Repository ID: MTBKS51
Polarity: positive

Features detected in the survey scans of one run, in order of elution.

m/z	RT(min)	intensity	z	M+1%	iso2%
355.299	15.81	5.7e1	-	-	-
368.317	15.81	4.7e1	-	-	-
408.930	15.81	1.9e2	-	-	-
658.616	15.81	1.7e2	-	-	-
637.641	15.81	1.2e2	-	-	-
410.923	15.81	9.6e1	-	-	-
426.399	15.81	9.3e1	-	-	-
569.474	15.81	9.2e1	-	-	-
357.261	15.81	8.1e1	-	-	-
458.369	15.81	8.0e1	-	-	-
354.295	15.81	7.4e1	-	-	-
313.246	15.81	5.2e1	-	-	-
481.447	15.82	1.8e2	-	-	-
477.419	15.82	1.7e2	-	-	-
406.931	15.82	1.5e2	-	-	-
485.381	15.82	1.3e2	-	-	-
690.665	15.82	1.2e2	-	-	-
141.964	15.82	1.2e2	-	-	-
469.450	15.82	1.2e2	-	-	-
363.275	15.82	1.2e2	-	-	-
596.509	15.82	1.2e2	-	-	-
186.986	15.82	1.0e2	-	-	-
702.682	15.82	9.7e1	1	54	-
469.355	15.82	7.5e1	-	-	-
714.677	15.82	6.4e1	1	58	-
921.714	15.82	6.3e1	-	-	-
693.704	15.82	5.4e1	-	-	-
720.712	15.82	4.3e1	-	-	-
603.560	15.83	1.9e2	-	-	-
585.506	15.83	1.3e2	-	-	-
473.379	15.83	1.2e2	-	-	-
486.403	15.83	1.1e2	-	-	-
583.593	15.83	1.1e2	-	-	-
485.486	15.83	9.8e1	-	-	-
700.670	15.83	7.7e1	-	-	-
595.496	15.83	7.1e1	-	-	-
367.306	15.83	6.7e1	-	-	-
651.546	15.83	5.7e1	-	-	-
458.475	15.83	5.6e1	-	-	-
387.269	15.83	5.1e1	-	-	-
584.507	15.84	1.8e2	-	-	-
573.508	15.84	1.7e2	-	-	-
619.593	15.84	1.7e2	-	-	-
631.593	15.84	1.3e2	-	-	-
448.382	15.84	1.3e2	-	-	-
627.553	15.84	1.2e2	-	-	-
665.668	15.84	9.5e1	-	-	-
419.338	15.84	8.6e1	-	-	-
570.596	15.84	8.6e1	-	-	-
746.569	15.84	8.4e1	-	-	-
442.440	15.84	7.9e1	-	-	-
747.558	15.84	5.3e1	-	-	-
731.559	15.84	3.8e1	-	-	-
488.418	15.85	1.3e2	-	-	-
501.419	15.85	1.3e2	-	-	-
515.432	15.85	1.2e2	-	-	-
379.304	15.85	1.0e2	-	-	-
724.654	15.85	6.0e1	-	-	-
495.356	15.85	3.8e1	-	-	-
587.526	15.86	1.8e2	-	-	-
476.421	15.86	1.8e2	-	-	-
601.542	15.86	1.7e2	-	-	-
637.635	15.86	1.4e2	-	-	-
439.394	15.86	1.1e2	-	-	-
141.000	15.86	1.1e2	-	-	-
596.499	15.86	1.0e2	-	-	-
540.442	15.86	9.8e1	-	-	-
500.416	15.86	9.5e1	-	-	-
366.316	15.86	9.4e1	-	-	-
665.656	15.86	9.3e1	-	-	-
704.696	15.86	8.8e1	-	-	-
680.595	15.86	8.4e1	-	-	-
471.365	15.86	8.2e1	-	-	-
625.534	15.86	7.7e1	-	-	-
389.292	15.86	5.9e1	-	-	-
371.296	15.86	5.9e1	-	-	-
444.359	15.86	5.7e1	-	-	-
745.577	15.86	5.5e1	-	-	-
329.291	15.86	3.8e1	-	-	-
702.547	15.86	1.5e2	-	-	-
474.402	15.86	1.1e2	-	-	-
696.634	15.86	8.5e1	-	-	-
375.274	15.86	6.1e1	-	-	-
393.322	15.86	6.0e1	-	-	-
527.534	15.87	1.7e2	-	-	-
445.340	15.87	1.5e2	-	-	-
459.358	15.87	1.3e2	-	-	-
408.364	15.87	9.5e1	-	-	-
141.988	15.87	7.8e1	-	-	-
559.496	15.88	1.8e2	-	-	-
436.387	15.88	1.5e2	-	-	-
411.367	15.88	1.0e2	-	-	-
455.428	15.88	1.0e2	-	-	-
625.650	15.88	8.7e1	-	-	-
667.673	15.88	6.5e1	-	-	-
653.682	15.88	5.6e1	-	-	-
378.305	15.88	5.5e1	-	-	-
732.719	15.88	4.3e1	-	-	-
400.383	15.88	3.9e1	-	-	-
656.580	15.89	1.8e2	-	-	-
652.565	15.89	9.4e1	-	-	-
671.591	15.89	9.1e1	-	-	-
624.528	15.89	8.4e1	-	-	-
457.350	15.89	7.6e1	-	-	-
407.339	15.89	7.1e1	-	-	-
683.610	15.89	6.2e1	-	-	-
471.473	15.89	6.0e1	-	-	-
402.298	15.89	5.1e1	-	-	-
491.431	15.90	1.7e2	-	-	-
489.411	15.90	1.6e2	-	-	-
545.478	15.90	1.5e2	-	-	-
473.373	15.90	1.3e2	-	-	-
690.680	15.90	1.1e2	-	-	-
377.302	15.90	1.0e2	-	-	-
365.288	15.90	9.9e1	-	-	-
712.653	15.90	9.6e1	-	-	-
394.344	15.90	8.2e1	-	-	-
471.372	15.90	7.2e1	-	-	-
415.304	15.90	6.9e1	-	-	-
699.644	15.90	6.3e1	-	-	-
110.020	15.90	5.2e1	-	-	-
368.312	15.90	5.0e1	-	-	-
414.406	15.90	4.6e1	-	-	-
380.212	15.90	4.1e1	-	-	-
555.565	15.91	1.7e2	-	-	-
543.453	15.91	1.3e2	-	-	-
647.624	15.91	1.3e2	-	-	-
652.672	15.91	1.2e2	-	-	-
527.426	15.91	1.1e2	-	-	-
710.644	15.91	6.8e1	-	-	-
399.275	15.91	5.5e1	-	-	-
791.582	15.91	5.0e1	-	-	-
709.589	15.91	4.5e1	-	-	-
664.659	15.91	1.7e2	-	-	-
463.396	15.91	1.6e2	-	-	-
439.390	15.91	1.3e2	-	-	-
443.341	15.91	1.2e2	-	-	-
455.439	15.91	8.0e1	-	-	-
349.284	15.91	7.8e1	-	-	-
696.625	15.91	7.7e1	-	-	-
660.499	15.91	6.8e1	-	-	-
355.298	15.91	5.3e1	-	-	-
591.422	15.91	4.6e1	-	-	-
430.338	15.91	4.2e1	-	-	-
423.362	15.92	1.7e2	-	-	-
437.378	15.92	1.6e2	-	-	-
651.653	15.92	1.2e2	-	-	-
499.395	15.92	1.2e2	-	-	-
702.676	15.92	9.2e1	-	-	-
611.633	15.92	8.7e1	-	-	-
716.699	15.92	6.8e1	-	-	-
652.661	15.93	1.5e2	-	-	-
437.374	15.93	1.5e2	-	-	-
657.577	15.93	1.1e2	-	-	-
409.360	15.93	9.9e1	-	-	-
500.518	15.93	9.3e1	-	-	-
472.386	15.93	8.0e1	-	-	-
486.505	15.93	7.2e1	-	-	-
410.359	15.94	1.7e2	-	-	-
542.566	15.94	9.7e1	-	-	-
714.668	15.94	9.3e1	-	-	-
920.706	15.94	7.9e1	-	-	-
617.467	15.94	6.7e1	-	-	-
612.539	15.95	1.8e2	-	-	-
661.624	15.95	1.2e2	-	-	-
366.315	15.95	1.1e2	-	-	-
597.614	15.95	1.1e2	-	-	-
645.610	15.95	1.1e2	-	-	-
583.479	15.95	8.9e1	-	-	-
285.302	15.95	8.0e1	-	-	-
394.346	15.95	7.5e1	-	-	-
584.618	15.95	6.8e1	-	-	-
383.322	15.95	6.7e1	-	-	-
406.354	15.95	6.1e1	-	-	-
444.452	15.95	3.8e1	-	-	-
545.484	15.96	1.8e2	-	-	-
502.432	15.96	1.6e2	-	-	-
640.586	15.96	1.6e2	-	-	-
470.468	15.96	1.5e2	-	-	-
688.662	15.96	1.5e2	1	53	-
460.382	15.96	1.1e2	-	-	-
411.363	15.96	1.1e2	-	-	-
583.600	15.96	1.0e2	-	-	-
354.298	15.96	7.0e1	-	-	-
291.256	15.96	6.3e1	-	-	-
368.321	15.96	6.0e1	-	-	-
398.372	15.96	5.4e1	-	-	-
395.339	15.96	5.1e1	-	-	-
217.110	15.96	4.4e1	-	-	-
479.433	15.97	1.7e2	-	-	-
676.664	15.97	1.6e2	-	-	-
481.452	15.97	1.5e2	-	-	-
485.391	15.97	1.5e2	-	-	-
488.418	15.97	1.4e2	-	-	-
446.360	15.97	9.3e1	-	-	-
367.309	15.97	9.1e1	-	-	-
679.683	15.97	7.1e1	-	-	-
687.650	15.97	6.7e1	-	-	-
375.274	15.97	6.6e1	-	-	-
747.574	15.97	5.7e1	-	-	-
663.449	15.97	4.6e1	-	-	-
541.550	15.97	1.6e2	-	-	-
654.587	15.97	1.5e2	-	-	-
433.352	15.97	1.3e2	-	-	-
421.356	15.97	1.2e2	-	-	-
186.983	15.97	1.2e2	-	-	-
668.592	15.97	9.9e1	-	-	-
625.640	15.97	8.7e1	-	-	-
352.307	15.97	8.3e1	-	-	-
149.028	15.97	7.2e1	-	-	-
666.577	15.97	7.2e1	-	-	-
703.547	15.97	7.1e1	-	-	-
585.509	15.98	1.3e2	-	-	-
459.356	15.98	1.3e2	-	-	-
353.291	15.98	1.0e2	-	-	-
744.717	15.98	3.8e1	-	-	-
631.585	15.99	1.3e2	-	-	-
658.512	15.99	1.2e2	-	-	-
686.651	15.99	1.1e2	-	-	-
455.423	15.99	1.1e2	-	-	-
419.338	15.99	8.3e1	-	-	-
102.088	15.99	6.7e1	-	-	-
141.988	15.99	6.7e1	-	-	-
754.685	15.99	6.4e1	-	-	-
653.673	15.99	6.4e1	-	-	-
497.374	15.99	6.0e1	-	-	-
609.607	16.00	1.6e2	-	-	-
657.574	16.00	1.3e2	-	-	-
702.539	16.00	1.3e2	-	-	-
698.622	16.00	1.2e2	-	-	-
439.395	16.00	1.0e2	-	-	-
420.353	16.00	6.8e1	-	-	-
431.337	16.00	6.1e1	-	-	-
716.703	16.00	5.2e1	-	-	-
395.227	16.00	4.2e1	-	-	-
674.652	16.01	1.6e2	-	-	-
500.412	16.01	1.1e2	-	-	-
443.343	16.01	9.7e1	-	-	-
570.599	16.01	8.2e1	-	-	-
691.685	16.01	6.8e1	-	-	-
458.371	16.01	6.6e1	-	-	-
341.285	16.01	5.7e1	-	-	-
368.313	16.01	5.2e1	-	-	-
717.688	16.01	5.0e1	-	-	-
733.568	16.01	3.8e1	-	-	-
513.421	16.02	1.2e2	-	-	-
647.627	16.02	1.2e2	-	-	-
469.446	16.02	1.1e2	-	-	-
661.635	16.02	1.0e2	-	-	-
659.629	16.02	9.0e1	-	-	-
687.658	16.02	6.9e1	-	-	-
669.603	16.02	6.0e1	-	-	-
834.557	16.02	5.8e1	-	-	-
717.558	16.02	4.6e1	-	-	-
623.624	16.02	1.5e2	-	-	-
557.471	16.02	1.4e2	-	-	-
501.419	16.02	1.2e2	-	-	-
583.591	16.02	1.2e2	-	-	-
597.497	16.02	1.0e2	-	-	-
686.524	16.02	9.7e1	-	-	-
392.321	16.02	7.2e1	-	-	-
795.568	16.02	6.0e1	-	-	-
473.379	16.03	1.2e2	-	-	-
422.371	16.03	1.1e2	-	-	-
434.371	16.03	1.0e2	-	-	-
556.579	16.03	1.0e2	-	-	-
616.454	16.03	7.1e1	-	-	-
394.349	16.03	7.0e1	-	-	-
417.328	16.03	6.5e1	-	-	-
667.678	16.03	6.0e1	-	-	-
349.278	16.03	6.0e1	-	-	-
718.720	16.03	5.8e1	-	-	-
470.360	16.03	4.9e1	-	-	-
723.622	16.03	4.4e1	-	-	-
293.289	16.03	4.0e1	-	-	-
603.563	16.04	1.8e2	-	-	-
598.520	16.04	1.6e2	-	-	-
437.382	16.04	1.5e2	-	-	-
599.521	16.04	1.4e2	-	-	-
527.540	16.04	1.3e2	-	-	-
610.517	16.04	1.2e2	-	-	-
746.566	16.04	9.3e1	-	-	-
696.619	16.04	9.1e1	-	-	-
639.655	16.04	8.8e1	-	-	-
407.338	16.04	7.8e1	-	-	-
598.626	16.04	7.6e1	-	-	-
432.350	16.04	5.9e1	-	-	-
672.508	16.04	4.6e1	-	-	-
430.340	16.04	4.4e1	-	-	-
491.432	16.05	1.8e2	-	-	-
426.397	16.05	1.7e2	-	-	-
425.378	16.05	1.3e2	-	-	-
499.400	16.05	1.2e2	-	-	-
712.639	16.05	1.1e2	-	-	-
540.441	16.05	9.2e1	-	-	-
673.641	16.05	7.7e1	-	-	-
667.563	16.05	7.2e1	-	-	-
705.698	16.05	5.0e1	-	-	-
575.535	16.06	1.8e2	-	-	-
517.449	16.06	1.6e2	-	-	-
682.623	16.06	1.1e2	-	-	-
427.393	16.06	1.1e2	-	-	-
365.293	16.06	1.0e2	-	-	-
412.378	16.06	7.2e1	-	-	-
701.651	16.06	6.7e1	-	-	-
373.255	16.06	4.0e1	-	-	-
479.433	16.07	1.8e2	-	-	-
640.577	16.07	1.6e2	-	-	-
676.670	16.07	1.5e2	1	58	-
569.586	16.07	1.4e2	-	-	-
611.623	16.07	9.2e1	-	-	-
407.345	16.07	6.8e1	-	-	-
730.698	16.07	6.5e1	-	-	-
381.330	16.07	5.7e1	-	-	-
732.733	16.07	4.2e1	-	-	-
638.650	16.08	1.8e2	-	-	-
449.382	16.08	1.6e2	-	-	-
670.600	16.08	1.6e2	-	-	-
498.398	16.08	1.5e2	-	-	-
459.363	16.08	1.5e2	-	-	-
439.392	16.08	1.2e2	-	-	-
651.654	16.08	1.2e2	-	-	-
746.558	16.08	9.7e1	-	-	-
597.607	16.08	9.5e1	-	-	-
366.321	16.08	9.3e1	-	-	-
363.281	16.08	8.6e1	-	-	-
689.662	16.08	7.2e1	-	-	-
413.385	16.08	6.6e1	-	-	-
790.601	16.08	5.5e1	-	-	-
472.489	16.08	5.3e1	-	-	-
694.582	16.08	5.2e1	-	-	-
681.692	16.08	5.1e1	-	-	-
284.916	16.08	4.6e1	-	-	-
674.657	16.08	1.6e2	-	-	-
654.593	16.08	1.4e2	-	-	-
397.345	16.08	8.5e1	-	-	-
700.540	16.08	6.1e1	-	-	-
313.246	16.08	6.1e1	-	-	-
406.346	16.08	5.8e1	-	-	-
418.346	16.08	5.2e1	-	-	-
724.504	16.08	5.0e1	-	-	-
788.612	16.08	4.2e1	-	-	-
587.523	16.09	1.8e2	-	-	-
626.572	16.09	1.7e2	-	-	-
702.685	16.09	1.0e2	-	-	-
500.518	16.09	7.6e1	-	-	-
653.665	16.09	7.5e1	-	-	-
716.687	16.09	6.9e1	-	-	-
417.323	16.09	6.5e1	-	-	-
402.301	16.09	5.9e1	-	-	-
557.478	16.10	1.6e2	-	-	-
436.386	16.10	1.3e2	-	-	-
627.564	16.10	1.1e2	-	-	-
514.528	16.10	8.4e1	-	-	-
741.437	16.10	6.7e1	-	-	-
368.320	16.10	6.1e1	-	-	-
705.687	16.10	5.2e1	-	-	-
574.427	16.11	1.8e2	-	-	-
435.367	16.11	1.6e2	-	-	-
503.430	16.11	1.6e2	-	-	-
609.608	16.11	1.6e2	-	-	-
515.428	16.11	1.4e2	-	-	-
541.551	16.11	1.4e2	-	-	-
465.421	16.11	1.2e2	-	-	-
474.404	16.11	1.1e2	-	-	-
357.271	16.11	8.4e1	-	-	-
486.506	16.11	7.0e1	-	-	-
149.030	16.11	6.2e1	-	-	-
752.668	16.11	4.3e1	-	-	-
454.437	16.12	1.5e2	-	-	-
635.621	16.12	1.5e2	-	-	-
690.675	16.12	1.4e2	-	-	-
698.617	16.12	1.2e2	-	-	-
411.366	16.12	1.2e2	-	-	-
666.591	16.12	8.4e1	-	-	-
659.516	16.12	8.2e1	-	-	-
689.674	16.12	7.3e1	-	-	-
442.433	16.12	7.1e1	-	-	-
511.396	16.12	6.9e1	-	-	-
341.289	16.12	6.1e1	-	-	-
717.547	16.12	5.5e1	-	-	-
313.239	16.12	5.1e1	-	-	-
703.697	16.12	4.3e1	-	-	-
642.587	16.13	1.8e2	-	-	-
569.582	16.13	1.7e2	-	-	-
489.411	16.13	1.7e2	-	-	-
672.630	16.13	1.5e2	1	55	-
451.393	16.13	1.5e2	-	-	-
573.518	16.13	1.4e2	-	-	-
461.275	16.13	7.5e1	-	-	-
514.536	16.13	7.5e1	-	-	-
533.369	16.13	5.2e1	-	-	-
217.109	16.13	4.5e1	-	-	-
761.606	16.13	4.2e1	-	-	-
626.555	16.13	1.7e2	-	-	-
601.549	16.13	1.5e2	-	-	-
448.387	16.13	1.3e2	-	-	-
469.453	16.13	9.5e1	-	-	-
499.505	16.13	9.1e1	-	-	-
596.498	16.13	9.1e1	-	-	-
